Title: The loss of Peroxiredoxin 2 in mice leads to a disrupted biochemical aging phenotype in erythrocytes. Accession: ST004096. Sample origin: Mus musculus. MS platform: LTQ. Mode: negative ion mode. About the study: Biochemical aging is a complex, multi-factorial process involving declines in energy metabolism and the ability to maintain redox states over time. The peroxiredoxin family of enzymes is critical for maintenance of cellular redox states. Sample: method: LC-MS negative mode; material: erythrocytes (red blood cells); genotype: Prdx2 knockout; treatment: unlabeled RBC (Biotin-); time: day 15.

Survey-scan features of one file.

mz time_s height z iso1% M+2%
872.1 327 5.1e3 - - -
639.5 327 5.0e3 - - -
392.6 328 1.1e4 - - -
664.7 328 7.6e3 - - -
561.6 328 6.1e3 - - -
823.4 328 5.7e3 - - -
433.3 328 5.6e3 - - -
465.6 328 5.5e3 - - -
610.7 328 5.2e3 1 52 -
418.5 328 5.0e3 - - -
391.5 328 4.7e3 - - -
773.6 328 4.6e3 - - -
384.4 328 4.5e3 - - -
603.6 328 4.3e3 - - -
436.5 328 3.5e3 - - -
720.7 328 3.2e3 - - -
176.1 328 3.2e3 - - -
380.6 328 1.1e4 - - -
230.2 328 1.0e4 - - -
652.5 328 8.2e3 - - -
440.7 328 5.9e3 - - -
551.4 328 5.8e3 - - -
646.7 328 5.8e3 - - -
393.4 328 4.9e3 - - -
775.6 328 4.2e3 - - -
368.5 328 4.1e3 - - -
154.3 328 4.0e3 - - -
310.6 328 3.8e3 - - -
431.3 328 3.6e3 - - -
525.9 328 3.3e3 - - -
554.3 328 3.2e3 - - -
295.3 329 1.3e4 - - -
722.3 329 8.5e3 - - -
573.3 329 8.5e3 - - -
461.3 329 7.1e3 - - -
544.4 329 7.1e3 - - -
479.0 329 5.6e3 - - -
195.2 329 5.6e3 - - -
138.1 329 5.4e3 - - -
889.8 329 3.4e3 - - -
